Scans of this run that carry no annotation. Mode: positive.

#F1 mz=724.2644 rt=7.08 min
mass=223.0552;height=4 / mass=333.0374;height=6 / mass=359.0498;height=8 / mass=361.0499;height=5 / mass=369.0636;height=4 /
mass=399.0751;height=6 / mass=415.1044;height=10 / mass=435.1189;height=4 / mass=549.2090;height=4 / mass=627.1635;height=5 /
mass=629.1697;height=8 / mass=667.1994;height=14 / mass=668.2044;height=4 / mass=669.1953;height=4 / mass=683.2328;height=100 /
mass=684.2355;height=29 / mass=685.2283;height=58 / mass=686.2359;height=13

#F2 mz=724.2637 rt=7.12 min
mass=263.0802;height=7 / mass=277.0740;height=6 / mass=333.0417;height=6 / mass=361.0522;height=6 / mass=381.0735;height=6 /
mass=393.2945;height=6 / mass=403.1010;height=8 / mass=415.1064;height=19 / mass=435.1147;height=5 / mass=549.2206;height=5 /
mass=627.1859;height=5 / mass=667.2078;height=12 / mass=668.2127;height=9 / mass=669.1936;height=12 / mass=683.2307;height=100 /
mass=684.2421;height=33 / mass=685.2305;height=34 / mass=686.2363;height=18

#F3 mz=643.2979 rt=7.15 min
mass=110.0760;height=5 / mass=118.0877;height=8 / mass=129.1039;height=7 / mass=212.0841;height=6 / mass=253.0557;height=7 /
mass=265.2555;height=5 / mass=274.1953;height=6 / mass=280.1058;height=7 / mass=284.2710;height=5 / mass=286.1872;height=5 /
mass=287.1801;height=5 / mass=340.2984;height=5 / mass=375.1658;height=5 / mass=437.1276;height=5 / mass=625.5311;height=5 /
mass=640.4128;height=5 / mass=641.3003;height=5 / mass=643.2956;height=100

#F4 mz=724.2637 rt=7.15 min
mass=223.0474;height=4 / mass=241.1877;height=3 / mass=351.0589;height=5 / mass=359.0468;height=7 / mass=361.0540;height=3 /
mass=399.0820;height=4 / mass=415.1110;height=3 / mass=433.1273;height=5 / mass=630.1677;height=3 / mass=667.1978;height=15 /
mass=668.2035;height=5 / mass=669.2019;height=8 / mass=683.2332;height=100 / mass=684.2357;height=23 / mass=685.2337;height=42 /
mass=685.4352;height=5 / mass=686.2338;height=8 / mass=687.2303;height=4

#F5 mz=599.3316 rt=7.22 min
mass=89.0599;height=12 / mass=160.0770;height=8 / mass=258.1488;height=9 / mass=260.1682;height=15 / mass=261.1869;height=8 /
mass=275.2302;height=10 / mass=327.1059;height=7 / mass=329.2421;height=8 / mass=347.1757;height=9 / mass=413.2605;height=6 /
mass=580.3675;height=6 / mass=593.8350;height=7 / mass=597.3661;height=6 / mass=599.3273;height=100

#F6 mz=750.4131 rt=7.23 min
mass=131.1249;height=4 / mass=222.1230;height=7 / mass=251.0777;height=6 / mass=258.1639;height=6 / mass=260.1683;height=24 /
mass=261.1703;height=10 / mass=488.2449;height=4 / mass=489.4045;height=4 / mass=561.3550;height=6 / mass=638.8159;height=7 /
mass=693.3474;height=7 / mass=694.3558;height=8 / mass=709.3786;height=100 / mass=710.3792;height=33 / mass=711.0515;height=5 /
mass=711.3847;height=27 / mass=712.3983;height=6 / mass=729.3763;height=5

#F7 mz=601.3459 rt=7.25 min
mass=123.1199;height=4 / mass=136.0754;height=3 / mass=179.1113;height=4 / mass=218.1507;height=4 / mass=253.0550;height=4 /
mass=260.1667;height=3 / mass=275.2721;height=3 / mass=286.1864;height=3 / mass=325.2751;height=4 / mass=360.9436;height=3 /
mass=365.2798;height=3 / mass=418.2247;height=3 / mass=581.5805;height=4 / mass=584.3500;height=3 / mass=584.5973;height=3 /
mass=598.8931;height=4 / mass=599.3285;height=16 / mass=601.3405;height=100

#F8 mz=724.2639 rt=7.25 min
mass=241.1920;height=6 / mass=289.1897;height=5 / mass=323.1289;height=6 / mass=333.0273;height=10 / mass=361.0463;height=5 /
mass=399.0800;height=7 / mass=403.1233;height=6 / mass=433.1215;height=7 / mass=434.1197;height=5 / mass=549.2184;height=6 /
mass=569.1048;height=6 / mass=611.1505;height=6 / mass=667.1987;height=19 / mass=683.2299;height=100 / mass=684.2392;height=28 /
mass=685.2324;height=39 / mass=685.4240;height=18 / mass=686.2319;height=9

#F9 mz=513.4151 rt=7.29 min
mass=157.0992;height=8 / mass=172.1180;height=11 / mass=189.1613;height=4 / mass=195.1161;height=7 / mass=197.1604;height=4 /
mass=288.1744;height=4 / mass=293.2498;height=5 / mass=299.1075;height=5 / mass=299.2178;height=4 / mass=343.2204;height=4 /
mass=421.3598;height=4 / mass=468.3712;height=4 / mass=496.4381;height=6 / mass=510.3386;height=4 / mass=511.3379;height=11 /
mass=511.4642;height=4 / mass=513.4103;height=100

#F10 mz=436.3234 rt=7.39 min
mass=159.1029;height=8 / mass=163.1239;height=8 / mass=291.0493;height=7 / mass=376.3148;height=7 / mass=378.2339;height=7 /
mass=380.2440;height=12 / mass=392.2328;height=5 / mass=393.1802;height=6 / mass=399.2322;height=6 / mass=408.2744;height=7 /
mass=421.2947;height=11 / mass=436.3170;height=100

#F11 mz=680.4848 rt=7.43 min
mass=251.0414;height=6 / mass=307.1082;height=8 / mass=314.1971;height=6 / mass=383.1414;height=19 / mass=439.2072;height=36 /
mass=440.1973;height=17 / mass=495.2678;height=63 / mass=496.2681;height=28 / mass=497.2616;height=6 / mass=526.1395;height=7 /
mass=551.3239;height=100 / mass=552.3336;height=21 / mass=574.3480;height=6 / mass=607.3849;height=70 / mass=608.3922;height=11 /
mass=663.4530;height=20 / mass=664.4390;height=10 / mass=677.4515;height=6

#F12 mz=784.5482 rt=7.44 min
mass=122.0300;height=2 / mass=122.0979;height=100 / mass=123.1002;height=13 / mass=124.0892;height=8 / mass=235.0350;height=2 /
mass=287.2010;height=2 / mass=383.1456;height=3 / mass=439.2106;height=2 / mass=495.2620;height=3 / mass=551.3323;height=8 /
mass=552.3215;height=3 / mass=607.3928;height=14 / mass=608.3904;height=3 / mass=663.4501;height=4

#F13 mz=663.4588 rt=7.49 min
mass=251.0574;height=4 / mass=252.0426;height=3 / mass=307.1080;height=5 / mass=327.0747;height=11 / mass=383.1371;height=45 /
mass=439.2047;height=64 / mass=440.2039;height=18 / mass=441.2158;height=4 / mass=495.2632;height=100 / mass=496.2704;height=29 /
mass=497.2674;height=4 / mass=551.3269;height=86 / mass=552.3254;height=23 / mass=553.3430;height=4 / mass=607.3954;height=31 /
mass=608.3996;height=13 / mass=609.4132;height=4 / mass=661.4686;height=4

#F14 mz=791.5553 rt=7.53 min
mass=73.0470;height=8 / mass=89.0178;height=7 / mass=122.0967;height=6 / mass=124.0909;height=11 / mass=129.1032;height=93 /
mass=130.1010;height=6 / mass=130.1610;height=100 / mass=260.1618;height=7 / mass=439.1950;height=9 / mass=495.2598;height=5 /
mass=498.4709;height=6 / mass=534.3300;height=8 / mass=551.3038;height=8 / mass=663.4399;height=8 / mass=664.4254;height=6 /
mass=725.4567;height=8 / mass=787.4153;height=6 / mass=788.0056;height=7

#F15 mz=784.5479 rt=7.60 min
mass=118.1228;height=5 / mass=122.0990;height=100 / mass=123.0943;height=17 / mass=124.1019;height=13 / mass=125.0877;height=9 /
mass=286.1884;height=3 / mass=305.1028;height=4 / mass=383.1355;height=5 / mass=439.1929;height=4 / mass=453.8109;height=3 /
mass=496.2616;height=4 / mass=551.3286;height=13 / mass=552.3700;height=4 / mass=553.3741;height=4 / mass=607.3904;height=10 /
mass=608.4138;height=4 / mass=663.4929;height=3 / mass=685.4260;height=3

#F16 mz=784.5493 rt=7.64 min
mass=122.0991;height=100 / mass=123.0964;height=16 / mass=124.0904;height=15 / mass=137.1046;height=9 / mass=274.1970;height=4 /
mass=367.2349;height=6 / mass=453.8661;height=6 / mass=495.2691;height=8 / mass=496.2714;height=4 / mass=551.3380;height=4 /
mass=552.3563;height=4 / mass=607.3986;height=11 / mass=608.3889;height=12 / mass=641.4335;height=4 / mass=663.4557;height=8 /
mass=781.5192;height=5

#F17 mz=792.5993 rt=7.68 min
mass=97.0454;height=10 / mass=124.1058;height=6 / mass=129.1039;height=78 / mass=130.1073;height=11 / mass=130.1610;height=100 /
mass=131.1595;height=13 / mass=134.0983;height=8 / mass=173.0986;height=8 / mass=226.7363;height=7 / mass=235.1048;height=6 /
mass=244.1326;height=6 / mass=260.1702;height=14 / mass=266.9514;height=7 / mass=334.2373;height=12 / mass=514.3520;height=5 /
mass=608.4081;height=6 / mass=625.2944;height=7 / mass=790.6243;height=6

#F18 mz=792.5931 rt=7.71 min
mass=129.1034;height=82 / mass=130.0963;height=6 / mass=130.1622;height=100 / mass=131.1621;height=16 / mass=169.2045;height=6 /
mass=260.1642;height=34 / mass=261.1718;height=5 / mass=269.2580;height=7 / mass=274.1858;height=7 / mass=277.1491;height=5 /
mass=313.1831;height=7 / mass=334.2478;height=6 / mass=413.2239;height=5 / mass=471.1090;height=9 / mass=663.4765;height=8 /
mass=685.4092;height=8 / mass=711.3831;height=6 / mass=790.6333;height=7

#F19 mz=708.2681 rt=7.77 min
mass=299.0312;height=7 / mass=317.0395;height=5 / mass=333.0468;height=5 / mass=383.0805;height=9 / mass=384.0881;height=5 /
mass=385.0780;height=4 / mass=399.0856;height=5 / mass=433.1206;height=5 / mass=435.1176;height=5 / mass=595.1472;height=4 /
mass=651.2027;height=15 / mass=653.2063;height=8 / mass=667.2401;height=100 / mass=668.2455;height=33 / mass=669.2345;height=38 /
mass=670.2325;height=12 / mass=685.2443;height=9 / mass=687.2500;height=4

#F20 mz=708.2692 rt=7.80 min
mass=265.1005;height=8 / mass=299.0345;height=23 / mass=317.0425;height=21 / mass=333.0585;height=7 / mass=335.0636;height=7 /
mass=383.0820;height=10 / mass=401.0930;height=7 / mass=405.0025;height=7 / mass=433.1185;height=17 / mass=651.2161;height=29 /
mass=652.2129;height=7 / mass=653.1985;height=14 / mass=667.2392;height=100 / mass=668.2455;height=56 / mass=669.2352;height=74 /
mass=670.2469;height=11 / mass=671.2308;height=7 / mass=686.2579;height=6

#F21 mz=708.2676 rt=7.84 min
mass=279.1234;height=8 / mass=299.0410;height=9 / mass=301.0340;height=9 / mass=315.0685;height=10 / mass=317.0446;height=10 /
mass=333.0560;height=10 / mass=399.0820;height=9 / mass=433.1243;height=8 / mass=495.2697;height=9 / mass=651.2122;height=14 /
mass=652.2071;height=8 / mass=653.2075;height=19 / mass=667.2433;height=100 / mass=668.2524;height=31 / mass=669.2418;height=47 /
mass=670.2335;height=16 / mass=671.2257;height=9 / mass=685.2536;height=15

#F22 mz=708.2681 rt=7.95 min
mass=260.1673;height=11 / mass=299.0321;height=14 / mass=317.0417;height=10 / mass=361.0917;height=11 / mass=385.0596;height=13 /
mass=417.1051;height=17 / mass=462.0772;height=11 / mass=463.0734;height=12 / mass=595.1131;height=11 / mass=612.1993;height=11 /
mass=651.1970;height=13 / mass=652.2179;height=13 / mass=667.2418;height=100 / mass=668.2448;height=33 / mass=669.2385;height=35 /
mass=671.2292;height=24 / mass=676.1462;height=13 / mass=685.2596;height=18

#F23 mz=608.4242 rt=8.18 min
mass=130.1709;height=5 / mass=314.1079;height=4 / mass=341.2403;height=4 / mass=439.1296;height=5 / mass=497.2777;height=6 /
mass=565.4333;height=6 / mass=608.4181;height=100

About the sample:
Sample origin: Pseudomonas aeruginosa
Mass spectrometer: microTOF LC
Study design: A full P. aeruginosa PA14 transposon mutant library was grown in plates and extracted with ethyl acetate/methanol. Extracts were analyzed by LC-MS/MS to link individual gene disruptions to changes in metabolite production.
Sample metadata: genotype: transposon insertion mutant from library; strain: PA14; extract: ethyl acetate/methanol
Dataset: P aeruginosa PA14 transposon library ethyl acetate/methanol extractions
